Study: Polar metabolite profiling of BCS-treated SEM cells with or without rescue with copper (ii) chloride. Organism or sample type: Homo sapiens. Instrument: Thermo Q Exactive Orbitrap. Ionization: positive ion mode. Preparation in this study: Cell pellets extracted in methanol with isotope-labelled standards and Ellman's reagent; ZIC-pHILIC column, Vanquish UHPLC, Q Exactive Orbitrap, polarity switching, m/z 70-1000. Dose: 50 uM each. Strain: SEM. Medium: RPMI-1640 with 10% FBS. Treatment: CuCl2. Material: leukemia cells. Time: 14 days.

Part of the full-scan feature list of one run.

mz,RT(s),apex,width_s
193.047,490,1.3e5,6
211.097,490,1.2e5,152
348.036,490,1.2e5,7
131.118,490,1.2e5,47
349.032,492,5.3e5,10
183.040,492,5.2e5,10
160.060,492,4.3e5,18
379.100,492,1.9e5,9
355.041,492,1.8e5,7
226.071,492,1.3e5,9
334.112,492,1.2e5,22
159.076,492,9.1e4,22
98.984,493,4.7e5,12
302.052,493,3.6e5,7
212.084,493,3.1e5,16
413.061,493,3.0e5,7
325.030,493,2.6e5,6
443.071,493,2.5e5,6
305.110,493,2.4e5,6
140.071,493,2.1e5,10
366.114,493,2.0e5,6
760.577,493,1.2e5,21
297.097,495,6.5e5,10
227.103,495,4.9e5,10
285.013,495,4.8e5,7
344.089,495,4.3e5,9
230.066,495,4.1e5,21
100.112,495,4.0e5,26
186.076,495,4.0e5,13
84.044,495,3.6e5,22
245.113,495,3.4e5,13
213.094,495,3.3e5,16
349.090,495,3.0e5,6
283.042,495,2.8e5,22
221.042,495,2.7e5,6
195.061,495,2.3e5,15
242.066,495,2.1e5,19
257.077,495,2.0e5,21
194.102,495,1.8e5,28
350.107,495,1.8e5,24
142.134,495,1.7e5,50
158.081,495,1.7e5,22
261.072,495,1.6e5,6
148.060,496,8.3e5,22
90.055,496,8.0e5,13
275.087,496,7.7e5,15
178.071,496,6.3e5,24
130.050,496,6.1e5,21
326.088,496,5.7e5,15
382.999,496,5.5e5,7
450.046,496,4.8e5,12
315.069,496,4.0e5,16
235.092,496,3.8e5,16
245.077,496,3.4e5,31
355.063,496,3.0e5,13
662.057,496,2.9e5,7
222.097,496,2.6e5,47
607.058,496,2.5e5,9
144.066,496,2.2e5,28
138.055,496,2.2e5,22
281.066,496,2.2e5,10
168.069,496,2.2e5,19
351.027,496,2.1e5,13
250.988,496,1.9e5,26
145.061,496,1.8e5,26
160.024,496,1.8e5,10
292.115,496,1.8e5,6
502.243,496,1.7e5,21
344.134,496,1.7e5,6
347.096,496,1.7e5,10
83.049,496,1.7e5,6
114.055,496,1.6e5,18
172.097,496,1.6e5,29
233.085,496,1.6e5,16
259.092,496,1.6e5,19
362.107,496,1.5e5,21
400.242,496,1.4e5,24
391.052,498,8.3e5,12
497.059,498,8.0e5,12
263.000,498,6.2e5,10
147.065,498,6.1e5,9
200.113,498,5.7e5,9
259.043,498,5.6e5,10
721.050,498,5.2e5,12
248.076,498,5.1e5,13
360.967,498,4.8e5,10
275.076,498,4.8e5,12
231.049,498,4.6e5,13
287.043,498,4.4e5,10
283.049,498,4.2e5,12
276.071,498,4.1e5,19
111.044,498,4.1e5,9
226.092,498,3.8e5,9
340.986,498,3.6e5,9
293.010,498,3.5e5,12
418.960,498,3.0e5,12
322.008,498,3.0e5,9
366.974,498,2.6e5,7
139.039,498,2.6e5,13
660.061,498,2.4e5,12
181.037,498,2.4e5,12
125.035,498,2.3e5,7
174.076,498,2.3e5,28
285.071,498,2.2e5,7
239.055,498,2.1e5,10
176.055,498,2.1e5,21
241.034,498,2.1e5,7
274.056,498,2.0e5,12
227.183,498,2.0e5,35
384.149,498,1.9e5,12
182.045,498,1.7e5,6
369.001,498,1.7e5,13
191.055,498,1.7e5,7
272.075,498,1.6e5,10
313.175,498,1.5e5,28
270.117,498,1.5e5,10
247.044,498,1.4e5,10
664.454,498,1.4e5,43
151.009,498,1.4e5,6
227.066,498,1.2e5,24
707.070,499,8.1e5,12
149.044,499,7.9e5,7
156.029,499,7.8e5,9
174.040,499,7.8e5,18
179.040,499,7.7e5,13
173.044,499,7.5e5,12
285.046,499,7.3e5,12
393.049,499,7.0e5,12
442.058,499,6.5e5,12
197.045,499,6.5e5,10
233.066,499,5.4e5,12
244.190,499,5.4e5,124
503.050,499,4.4e5,12
167.034,499,4.4e5,15
310.111,499,4.4e5,13
287.059,499,4.4e5,7
395.045,499,4.1e5,10
552.061,499,3.8e5,10
294.082,499,3.8e5,19
308.097,499,3.8e5,10
142.050,499,3.7e5,22
103.039,499,3.6e5,7
389.055,499,3.5e5,15
283.078,499,3.4e5,13
254.087,499,3.4e5,13
495.062,499,3.3e5,10
434.934,499,3.2e5,10
296.097,499,3.2e5,12
79.229,499,3.1e5,10
171.029,499,2.8e5,7
173.056,499,2.8e5,22
79.007,499,2.8e5,10
206.066,499,2.7e5,28
554.053,499,2.6e5,12
219.050,499,2.6e5,6
79.450,499,2.6e5,10
342.102,499,2.6e5,9
85.028,499,2.6e5,9
304.086,499,2.6e5,6
180.087,499,2.6e5,12
198.097,499,2.5e5,6
266.087,499,2.4e5,18
151.039,499,2.4e5,9
162.040,499,2.4e5,9
127.039,499,2.4e5,9
353.098,499,2.4e5,6
344.040,499,2.4e5,9
658.063,499,2.3e5,9
322.076,499,2.3e5,13
335.015,499,2.3e5,15
121.028,499,2.2e5,13
367.004,499,2.2e5,10
234.061,499,2.1e5,9
550.064,499,2.0e5,6
216.050,499,1.8e5,18
123.014,499,1.7e5,13
225.039,499,1.7e5,10
274.103,499,1.4e5,19
430.090,499,1.3e5,12
212.056,500,7.5e5,10
208.082,500,7.5e5,15
209.044,500,7.5e5,7
143.034,500,7.2e5,10
202.071,500,6.6e5,19
106.086,500,6.6e5,19
292.102,500,6.4e5,10
215.055,500,6.1e5,21
293.098,500,5.9e5,12
173.008,500,5.7e5,9
185.044,500,5.7e5,18
293.040,500,5.6e5,10
262.092,500,5.6e5,21
263.076,500,5.2e5,10
140.034,500,5.0e5,12
164.055,500,4.8e5,22
157.050,500,4.7e5,10
246.061,500,4.6e5,9
199.071,500,4.4e5,13
221.065,500,4.1e5,10
185.027,500,3.8e5,9
212.085,500,3.7e5,18
257.066,500,3.7e5,10
179.034,500,3.3e5,9
810.128,500,3.3e5,12
260.076,500,3.1e5,22
374.985,500,3.0e5,7
208.045,500,3.0e5,9
189.087,500,3.0e5,18
113.023,500,3.0e5,6
305.059,500,3.0e5,18
191.067,500,2.9e5,18
264.071,500,2.7e5,18
287.075,500,2.7e5,10
375.089,500,2.6e5,12
268.103,500,2.4e5,10
331.065,500,2.4e5,7
184.006,500,2.4e5,12
154.050,500,2.3e5,19
125.023,500,2.3e5,6
219.057,500,2.3e5,22
216.087,500,2.2e5,16
117.070,500,2.2e5,9
256.103,500,2.0e5,7
147.076,500,2.0e5,25
313.052,500,1.9e5,12
383.216,500,1.8e5,29
290.087,500,1.8e5,19
317.085,500,1.7e5,12
373.075,500,1.7e5,6
147.080,500,1.7e5,9
237.080,500,1.7e5,13
154.086,500,1.7e5,24
299.074,500,1.6e5,18
169.049,500,1.6e5,7
276.195,500,1.6e5,16
178.035,500,1.5e5,18
440.942,500,1.4e5,7
193.133,500,1.3e5,37
294.116,500,1.2e5,13
126.055,500,1.1e5,12
319.041,502,6.2e5,12
168.077,502,5.4e5,16
166.071,502,4.8e5,25
263.087,502,4.6e5,22
243.048,502,4.2e5,31
238.092,502,3.6e5,24
273.058,502,3.2e5,31
147.040,502,3.2e5,4
215.066,502,3.1e5,25
326.144,502,2.9e5,7
174.998,502,2.9e5,7
194.085,502,2.8e5,24
118.050,502,2.5e5,13
347.057,502,2.4e5,21
289.053,502,2.3e5,9
161.056,502,2.2e5,7
124.039,502,2.1e5,19
552.039,502,2.0e5,15
301.053,502,2.0e5,25
134.081,502,1.9e5,12
338.341,502,1.8e5,16
100.039,502,1.8e5,12
197.056,502,1.6e5,16
371.059,502,1.5e5,4
406.131,502,1.5e5,15
170.118,502,1.4e5,43
305.085,502,1.3e5,12
258.110,503,6.9e5,9
117.113,503,6.0e5,16
162.076,503,4.9e5,27
153.090,503,4.2e5,18
192.087,503,4.0e5,10
236.014,503,3.4e5,19
117.091,503,1.5e5,71
174.088,505,9.2e4,13
322.105,506,2.2e5,10
185.963,506,8.2e4,9
181.122,506,6.1e4,11
277.102,508,4.1e5,18
236.150,508,1.2e5,12
367.092,508,1.2e5,12
217.107,508,8.0e4,16
141.999,509,4.6e5,15
314.084,509,4.2e5,11
213.087,509,2.2e5,12
302.097,509,1.6e5,15
123.989,509,1.2e5,13
308.133,509,1.2e5,11
301.031,511,1.5e5,11
291.069,511,1.2e5,15
666.129,511,1.0e5,8
362.065,511,9.8e4,11
139.018,511,8.7e4,12
327.077,511,7.1e4,12
247.140,512,6.8e5,12
209.003,512,7.8e4,8
97.991,512,6.8e4,12
330.058,512,6.7e4,6
231.047,514,4.4e5,9
183.076,514,1.4e5,16
261.059,515,5.5e5,31
191.103,515,2.1e5,10
205.118,515,1.8e5,12
109.101,515,6.6e4,15
196.061,515,6.5e4,9
332.094,517,7.3e5,10
211.019,517,6.5e5,21
370.986,517,2.4e5,9
292.014,517,1.9e5,19
302.086,517,1.9e5,12
187.108,517,1.6e5,12
308.984,517,1.3e5,21
348.068,517,1.2e5,10
293.010,518,8.0e5,21
467.042,518,2.3e5,7
255.059,518,1.9e5,12
226.993,518,1.6e5,16
545.022,518,1.3e5,16
206.194,518,7.6e4,16
235.154,518,7.1e4,13
274.092,520,6.6e5,12
247.093,520,6.3e5,12
288.055,520,6.0e5,16
133.063,520,5.4e5,6
292.102,520,4.4e5,13
197.056,520,3.3e5,10
441.170,520,2.4e5,6
194.085,520,2.0e5,13
384.055,520,1.8e5,12
116.107,520,1.4e5,22
137.071,520,1.4e5,31
287.058,520,1.4e5,16
462.087,520,1.4e5,12
219.047,520,1.1e5,7
146.117,520,1.0e5,43
161.107,520,1.0e5,68
563.108,520,1.0e5,10
137.096,520,9.5e4,64
198.112,520,9.3e4,16
357.117,521,5.6e5,10
132.072,521,3.4e5,15
397.039,521,3.2e5,10
305.067,521,2.8e5,10
167.045,521,2.6e5,7
393.101,521,2.0e5,12
378.047,521,2.0e5,7
401.213,521,1.9e5,16
176.092,521,1.7e5,16
84.044,521,1.6e5,12
407.108,521,1.4e5,6
382.133,521,1.1e5,9
377.052,521,9.9e4,18
123.092,521,9.5e4,28
198.185,521,9.2e4,18
379.043,523,6.8e5,10
362.073,523,6.3e5,12
149.044,523,6.1e5,9
124.073,523,5.8e5,9
379.029,523,5.7e5,9
374.073,523,4.2e5,7
459.150,523,4.1e5,7
306.098,523,4.1e5,10
355.070,523,3.9e5,19
366.131,523,3.4e5,9
184.081,523,3.2e5,9
392.084,523,2.3e5,9
464.159,523,2.2e5,7
132.806,523,2.2e5,9
475.017,523,2.2e5,10
323.077,523,2.0e5,7
536.165,523,2.0e5,90
506.256,523,1.8e5,32
371.048,523,1.7e5,15
332.146,523,1.7e5,13
239.128,523,1.6e5,30
357.047,523,1.5e5,7
536.108,523,1.5e5,6
290.268,523,1.4e5,28
179.037,523,1.2e5,9
264.071,523,1.1e5,15
296.096,523,1.1e5,21
280.162,523,1.1e5,68
461.091,523,1.0e5,12
173.092,523,9.9e4,9
328.010,523,9.7e4,65
131.118,523,9.0e4,47
385.051,524,6.3e5,13
196.064,524,4.3e5,9
343.152,524,4.0e5,13
471.149,524,3.4e5,9
537.100,524,3.1e5,12
83.060,524,2.6e5,308
131.331,524,2.3e5,12
98.984,524,2.1e5,13
470.061,524,2.0e5,6
521.119,524,1.9e5,9
401.025,524,1.6e5,10
249.185,524,1.2e5,56
211.096,524,1.1e5,68
130.123,524,1.1e5,34
